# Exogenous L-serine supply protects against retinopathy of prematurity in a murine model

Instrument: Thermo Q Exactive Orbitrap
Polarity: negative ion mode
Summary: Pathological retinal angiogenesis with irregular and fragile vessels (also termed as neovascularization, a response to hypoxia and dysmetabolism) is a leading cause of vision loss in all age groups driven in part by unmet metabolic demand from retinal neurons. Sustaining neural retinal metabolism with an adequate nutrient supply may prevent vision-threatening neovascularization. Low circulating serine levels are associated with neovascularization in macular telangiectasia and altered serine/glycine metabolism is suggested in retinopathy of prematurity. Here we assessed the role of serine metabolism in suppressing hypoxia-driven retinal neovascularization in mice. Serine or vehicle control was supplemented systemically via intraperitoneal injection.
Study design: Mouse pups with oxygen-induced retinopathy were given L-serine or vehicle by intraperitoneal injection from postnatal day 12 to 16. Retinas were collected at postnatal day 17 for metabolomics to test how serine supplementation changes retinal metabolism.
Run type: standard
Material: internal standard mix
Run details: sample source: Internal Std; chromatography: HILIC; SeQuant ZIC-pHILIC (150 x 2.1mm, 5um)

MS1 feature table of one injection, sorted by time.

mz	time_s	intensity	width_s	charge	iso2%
176.056	124	6.6e4	178	-	-
217.083	124	4.3e4	85	-	-
82.029	130	2.2e5	7	-	-
106.040	133	1.7e7	186	1	-
107.035	133	5.7e6	352	-	-
132.055	133	1.5e6	190	-	-
131.035	133	1.2e6	178	-	-
145.051	133	1.2e6	187	-	-
121.051	133	8.4e5	188	-	-
133.051	133	8.0e5	186	-	-
120.055	133	7.8e5	187	-	-
157.051	133	5.5e5	187	1	2
118.040	133	5.5e5	188	-	-
171.066	133	5.3e5	188	-	-
123.055	133	3.7e5	165	-	-
144.055	133	2.3e5	187	-	-
189.077	133	2.2e5	187	-	-
213.088	133	2.0e5	188	-	-
146.071	133	1.9e5	191	-	-
158.046	133	1.5e5	179	1	-
225.088	133	1.3e5	187	-	-
156.055	133	1.1e5	137	-	-
117.019	133	9.2e4	52	-	-
188.093	133	6.6e4	186	-	-
182.046	133	6.4e4	57	-	-
176.082	133	5.7e4	187	-	-
117.044	133	4.8e4	24	-	-
92.032	133	4.7e4	172	-	-
106.020	138	1.7e5	20	-	-
90.009	141	4.5e5	149	-	-
186.077	141	4.2e5	188	-	-
82.029	141	2.3e5	24	-	-
116.024	141	2.1e5	154	-	-
160.050	141	1.6e5	186	-	-
146.035	141	1.1e5	186	-	-
119.024	141	1.0e5	158	-	-
155.035	141	8.9e4	39	-	-
146.054	141	6.4e4	187	-	-
106.020	149	1.5e5	10	-	-
158.071	149	7.8e4	187	-	-
224.093	149	4.5e4	186	-	-
106.019	153	1.5e5	18	-	-
106.059	154	1.7e5	11	-	-
107.055	155	5.8e4	23	-	-
107.015	158	5.2e4	22	-	-
107.055	163	5.0e4	15	-	-
106.060	165	1.7e5	8	-	-
143.035	166	8.0e4	175	-	-
199.061	166	7.4e4	33	-	-
201.088	166	6.5e4	176	-	-
197.082	166	5.1e4	48	-	-
226.072	166	4.4e4	58	-	-
265.147	168	3.0e5	8	1	-
291.199	168	6.0e4	10	-	-
277.183	169	2.1e5	8	1	-
106.020	169	1.5e5	21	-	-
305.175	170	1.6e5	10	1	-
154.941	171	5.5e4	186	-	-
374.244	175	7.4e5	11	1	2
116.933	175	3.3e5	44	-	-
227.201	175	1.3e5	12	1	-
160.025	175	1.3e5	12	-	-
252.072	175	5.0e4	9	-	-
213.185	175	4.7e4	12	-	-
269.211	175	4.7e4	11	-	-
277.144	175	4.4e4	15	-	-
199.169	176	4.0e5	10	1	-
385.178	176	8.5e4	11	-	-
223.027	176	8.1e4	12	-	-
239.059	176	8.1e4	10	-	-
355.167	176	5.4e4	11	-	-
176.020	176	4.8e4	12	-	-
132.866	176	4.4e4	16	-	-
119.993	178	2.9e5	11	-	-
106.020	178	1.7e5	17	-	-
236.095	178	1.2e5	11	-	-
309.170	178	5.9e4	10	-	-
135.988	178	5.8e4	9	-	-
293.175	180	2.8e6	9	1	1
236.104	180	5.1e5	10	1	2
221.154	180	3.9e5	9	1	-
220.146	180	1.0e5	9	-	-
185.153	180	8.7e4	10	-	-
248.079	180	6.5e4	9	2	-
167.973	181	6.8e4	10	-	-
165.978	182	1.1e6	8	-	-
245.935	182	9.5e5	10	1	12
182.008	182	1.0e5	11	-	-
269.967	182	7.9e4	13	-	-
271.962	182	4.5e4	11	-	-
171.138	183	4.2e5	9	1	-
106.059	183	1.7e5	17	-	-
236.077	185	5.0e5	7	1	9
188.110	185	4.3e5	7	1	5
80.964	185	1.6e5	24	-	-
261.048	185	5.4e4	8	-	-
165.040	186	6.2e5	7	-	-
149.008	186	1.1e5	8	-	-
117.019	186	8.3e4	22	-	-
166.039	186	5.3e4	8	-	-
126.016	188	1.8e5	8	-	-
106.060	188	1.3e5	7	-	-
157.122	189	8.2e5	8	1	-
82.029	191	2.1e5	24	-	-
239.982	191	1.0e5	9	-	-
231.931	191	7.8e4	12	-	-
185.073	191	5.0e4	7	-	-
229.935	193	1.9e5	12	-	-
318.868	193	4.3e4	12	-	-
106.020	194	1.6e5	8	-	-
150.000	195	1.3e5	8	-	-
106.060	197	1.6e5	8	-	-
231.923	197	1.1e5	11	-	-
143.106	198	1.5e5	7	-	-
112.984	201	3.4e6	5	1	-
114.935	201	7.6e5	49	-	-
68.995	201	3.3e5	5	-	-
195.968	201	6.4e4	99	-	-
203.868	201	4.7e4	34	-	-
213.963	202	9.0e5	11	1	8
85.028	202	5.3e5	8	1	-
242.175	202	1.8e5	5	-	-
171.101	202	7.6e4	7	-	-
293.175	202	6.6e4	5	-	-
129.091	202	5.6e4	5	-	-
205.866	202	4.3e4	21	-	-
207.011	203	5.8e4	13	-	-
196.866	205	6.0e4	13	-	-
105.935	206	9.0e4	24	-	-
123.901	206	8.8e4	50	-	-
194.867	206	6.6e4	13	-	-
172.957	207	9.1e5	71	-	-
154.946	207	4.9e5	72	-	-
173.956	207	7.3e4	55	-	-
292.891	209	6.6e4	48	-	-
174.953	211	5.1e4	40	-	-
232.924	213	1.3e5	53	-	-
194.939	214	7.2e4	53	-	-
135.030	214	5.3e4	17	-	-
165.978	215	2.2e7	12	1	9
166.977	217	2.2e5	12	-	-
181.973	217	8.0e4	12	-	-
201.946	217	4.8e4	11	-	-
166.975	217	4.4e4	15	-	-
134.006	218	7.3e5	15	1	3
199.950	218	3.2e5	12	-	-
166.016	218	2.1e5	11	-	-
119.993	218	1.7e5	12	-	-
106.059	218	1.3e5	16	-	-
107.055	218	4.9e4	16	-	-
150.001	218	4.6e4	20	-	-
165.938	222	1.3e5	15	-	-
106.020	222	1.0e5	17	-	-
310.901	222	4.3e4	37	-	-
106.059	228	1.3e5	7	-	-
106.020	235	1.3e5	12	-	-
91.021	239	4.1e5	18	-	-
106.059	241	1.4e5	15	-	-
107.055	242	5.1e4	19	-	-
123.055	246	3.0e5	167	-	-
82.029	246	2.2e5	48	-	-
106.060	246	1.6e5	20	1	-
135.030	246	6.9e4	30	-	-
68.013	249	1.9e5	77	-	-
106.019	250	1.2e5	8	-	-
160.025	251	6.2e4	8	-	-
106.020	258	1.4e5	20	-	-
107.015	258	4.8e4	23	-	-
82.029	261	1.6e5	8	-	-
107.024	270	1.6e5	165	-	-
82.029	271	1.7e5	17	-	-
135.030	271	6.4e4	41	-	-
133.990	276	6.5e4	39	-	-
106.059	278	1.5e5	22	-	-
107.055	279	5.5e4	30	-	-
114.935	283	3.8e5	115	-	-
69.008	283	5.8e4	65	-	-
121.028	283	4.5e4	20	-	-
82.953	286	1.9e5	9	-	-
84.950	287	5.0e4	10	-	-
106.060	291	1.5e5	22	-	-
106.020	296	1.6e5	24	-	-
82.029	297	2.4e5	20	-	-
117.019	297	7.7e4	137	-	-
135.030	297	6.2e4	16	-	-
106.059	303	1.1e5	5	-	-
110.974	308	2.1e5	12	-	-
126.904	311	6.8e4	17	-	-
82.029	316	1.8e5	20	-	-
107.015	317	5.4e4	32	-	-
106.020	319	1.5e5	7	-	-
135.030	320	6.1e4	32	-	-
248.892	324	1.3e5	11	-	-
250.891	324	7.0e4	11	-	-
186.904	324	4.8e4	12	-	-
120.019	329	5.5e4	9	-	-
146.965	331	3.7e5	15	-	-
135.988	331	9.6e4	16	-	-
209.948	332	2.8e5	15	1	14
106.059	332	1.1e5	9	-	-
